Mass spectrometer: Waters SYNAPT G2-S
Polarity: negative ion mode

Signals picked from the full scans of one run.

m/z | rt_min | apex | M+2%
723.503 | 12.06 | 8.9e2 | -
824.550 | 12.06 | 5.4e2 | -
709.492 | 12.06 | 5.3e2 | -
795.564 | 12.08 | 5.7e2 | -
465.308 | 12.08 | 3.1e2 | -
768.554 | 12.08 | 2.9e2 | -
591.442 | 12.11 | 7.3e2 | -
884.538 | 12.11 | 6.7e2 | -
761.504 | 12.11 | 6.2e2 | -
757.630 | 12.11 | 5.3e2 | -
867.518 | 12.11 | 3.6e2 | -
930.602 | 12.11 | 3.4e2 | -
814.552 | 12.11 | 2.5e2 | -
732.483 | 12.11 | 2.4e2 | -
691.490 | 12.13 | 1.1e3 | -
700.500 | 12.13 | 8.0e2 | -
731.612 | 12.13 | 7.3e2 | -
816.442 | 12.13 | 6.3e2 | -
860.538 | 12.13 | 5.9e2 | -
114.934 | 12.13 | 5.5e2 | -
371.280 | 12.13 | 4.4e2 | -
517.427 | 12.13 | 4.4e2 | -
740.640 | 12.13 | 4.3e2 | -
696.522 | 12.13 | 3.9e2 | -
931.518 | 12.13 | 3.8e2 | -
715.582 | 12.13 | 3.2e2 | -
735.485 | 12.13 | 3.0e2 | -
792.526 | 12.13 | 3.0e2 | -
596.488 | 12.13 | 2.9e2 | -
756.517 | 12.13 | 2.6e2 | -
694.634 | 12.14 | 1.1e3 | -
705.509 | 12.14 | 6.1e2 | -
618.477 | 12.14 | 6.0e2 | -
917.541 | 12.14 | 5.0e2 | -
804.538 | 12.14 | 5.0e2 | -
809.567 | 12.14 | 4.5e2 | -
743.545 | 12.14 | 4.4e2 | -
469.258 | 12.14 | 4.3e2 | -
696.614 | 12.14 | 4.1e2 | -
450.439 | 12.14 | 4.0e2 | -
819.417 | 12.14 | 4.0e2 | -
691.454 | 12.14 | 3.9e2 | -
760.611 | 12.14 | 3.8e2 | -
750.535 | 12.14 | 3.8e2 | -
806.596 | 12.14 | 3.6e2 | -
788.516 | 12.14 | 3.6e2 | -
841.451 | 12.14 | 3.3e2 | -
880.651 | 12.14 | 3.2e2 | -
463.451 | 12.14 | 3.2e2 | -
770.529 | 12.14 | 3.1e2 | -
773.578 | 12.14 | 2.8e2 | -
918.591 | 12.14 | 2.7e2 | -
754.569 | 12.14 | 2.7e2 | -
933.534 | 12.14 | 2.5e2 | -
890.642 | 12.14 | 2.3e2 | -
758.604 | 12.16 | 1.5e3 | -
780.528 | 12.16 | 1.2e3 | -
862.659 | 12.16 | 9.0e2 | -
784.538 | 12.16 | 7.7e2 | -
714.545 | 12.16 | 5.9e2 | -
889.567 | 12.16 | 5.0e2 | -
590.460 | 12.16 | 4.5e2 | -
736.514 | 12.16 | 4.4e2 | -
784.618 | 12.16 | 4.1e2 | -
630.477 | 12.16 | 4.0e2 | -
310.239 | 12.16 | 3.8e2 | -
856.514 | 12.16 | 3.4e2 | -
661.474 | 12.16 | 3.2e2 | -
730.547 | 12.16 | 2.5e2 | -
793.546 | 12.18 | 1.6e3 | 29
712.608 | 12.18 | 1.5e3 | -
437.363 | 12.18 | 9.9e2 | -
417.337 | 12.18 | 9.5e2 | -
549.361 | 12.18 | 7.6e2 | -
788.541 | 12.18 | 6.8e2 | -
578.218 | 12.18 | 6.5e2 | -
852.630 | 12.18 | 6.1e2 | -
838.545 | 12.18 | 6.1e2 | -
732.586 | 12.18 | 5.7e2 | -
528.310 | 12.18 | 5.4e2 | -
816.501 | 12.18 | 5.0e2 | -
808.618 | 12.18 | 4.9e2 | -
465.304 | 12.18 | 4.9e2 | -
842.465 | 12.18 | 4.5e2 | -
823.573 | 12.18 | 4.3e2 | -
934.453 | 12.18 | 4.2e2 | -
807.412 | 12.18 | 4.2e2 | -
791.459 | 12.18 | 4.2e2 | -
812.567 | 12.18 | 4.0e2 | -
728.522 | 12.18 | 4.0e2 | -
753.548 | 12.18 | 3.9e2 | -
771.569 | 12.18 | 3.9e2 | -
759.562 | 12.18 | 3.8e2 | -
732.496 | 12.18 | 3.4e2 | -
860.598 | 12.18 | 3.0e2 | -
604.459 | 12.18 | 2.9e2 | -
805.561 | 12.18 | 2.8e2 | -
830.496 | 12.18 | 2.7e2 | -
729.598 | 12.19 | 1.4e3 | -
780.586 | 12.19 | 7.4e2 | -
828.484 | 12.19 | 7.2e2 | -
860.526 | 12.19 | 6.9e2 | -
934.591 | 12.19 | 6.9e2 | -
663.508 | 12.19 | 6.5e2 | -
700.528 | 12.19 | 6.3e2 | -
879.650 | 12.19 | 5.4e2 | -
692.493 | 12.19 | 5.1e2 | -
495.313 | 12.19 | 4.4e2 | -
765.528 | 12.19 | 4.3e2 | -
451.380 | 12.19 | 4.2e2 | -
764.540 | 12.19 | 4.1e2 | -
649.454 | 12.19 | 3.9e2 | -
752.557 | 12.19 | 3.9e2 | -
854.632 | 12.19 | 3.8e2 | -
764.404 | 12.19 | 3.7e2 | -
777.516 | 12.19 | 3.5e2 | -
785.576 | 12.19 | 3.4e2 | -
862.601 | 12.19 | 3.3e2 | -
395.389 | 12.19 | 3.1e2 | -
449.435 | 12.21 | 7.1e2 | -
808.532 | 12.21 | 6.6e2 | -
817.557 | 12.21 | 6.4e2 | -
815.486 | 12.21 | 6.0e2 | -
792.538 | 12.21 | 5.8e2 | -
779.577 | 12.21 | 5.7e2 | -
664.481 | 12.21 | 5.5e2 | -
800.589 | 12.21 | 5.0e2 | -
795.511 | 12.21 | 4.9e2 | -
723.512 | 12.21 | 3.9e2 | -
801.525 | 12.21 | 3.7e2 | -
649.466 | 12.21 | 3.7e2 | -
757.509 | 12.21 | 3.2e2 | -
688.492 | 12.21 | 3.1e2 | -
279.233 | 12.21 | 3.0e2 | -
564.404 | 12.21 | 2.6e2 | -
692.509 | 12.21 | 2.3e2 | -
794.559 | 12.23 | 1.4e3 | -
817.658 | 12.23 | 9.5e2 | -
917.581 | 12.23 | 9.2e2 | -
785.537 | 12.23 | 7.8e2 | -
772.521 | 12.23 | 5.9e2 | -
1121.004 | 12.23 | 5.8e2 | -
718.534 | 12.23 | 5.0e2 | -
563.374 | 12.23 | 4.6e2 | -
799.558 | 12.23 | 4.1e2 | -
769.546 | 12.23 | 3.7e2 | -
664.458 | 12.23 | 3.5e2 | -
890.454 | 12.23 | 3.2e2 | -
731.535 | 12.23 | 3.1e2 | -
799.468 | 12.23 | 2.9e2 | -
737.497 | 12.23 | 2.6e2 | -
730.511 | 12.25 | 6.2e2 | -
539.299 | 12.25 | 3.9e2 | -
760.597 | 12.25 | 3.7e2 | -
554.312 | 12.25 | 3.0e2 | -
717.438 | 12.25 | 3.0e2 | -
814.550 | 12.25 | 2.9e2 | -
839.551 | 12.25 | 2.8e2 | -
764.557 | 12.25 | 2.5e2 | -
756.587 | 12.25 | 2.3e2 | -
784.547 | 12.26 | 5.2e2 | -
796.568 | 12.26 | 4.6e2 | -
705.574 | 12.26 | 4.1e2 | -
715.586 | 12.26 | 4.0e2 | -
493.351 | 12.26 | 3.9e2 | -
582.473 | 12.26 | 3.5e2 | -
819.527 | 12.26 | 3.5e2 | -
681.541 | 12.26 | 2.2e2 | -
523.293 | 12.29 | 1.3e3 | -
1106.987 | 12.29 | 1.2e3 | 30
818.506 | 12.29 | 7.2e2 | -
337.346 | 12.29 | 5.1e2 | -
479.355 | 12.29 | 4.9e2 | -
511.308 | 12.29 | 4.9e2 | -
798.560 | 12.29 | 4.7e2 | -
781.508 | 12.29 | 4.2e2 | -
1104.968 | 12.29 | 4.2e2 | -
603.335 | 12.29 | 4.1e2 | -
871.537 | 12.29 | 3.5e2 | -
763.539 | 12.29 | 2.9e2 | -
944.617 | 12.29 | 2.9e2 | -
681.410 | 12.29 | 2.5e2 | -
691.493 | 12.31 | 1.3e3 | -
761.528 | 12.31 | 1.1e3 | -
411.384 | 12.31 | 8.8e2 | -
980.882 | 12.31 | 5.4e2 | -
1105.976 | 12.31 | 5.2e2 | -
749.532 | 12.31 | 5.0e2 | -
438.366 | 12.31 | 4.0e2 | -
603.484 | 12.31 | 3.1e2 | -
807.536 | 12.31 | 2.7e2 | -
797.532 | 12.33 | 4.7e2 | -
784.513 | 12.33 | 4.5e2 | -
794.507 | 12.33 | 4.5e2 | -
689.475 | 12.33 | 4.3e2 | -
649.444 | 12.33 | 3.9e2 | -
809.523 | 12.33 | 3.3e2 | -
818.660 | 12.33 | 2.7e2 | -
821.554 | 12.33 | 2.6e2 | -
678.607 | 12.34 | 6.6e2 | -
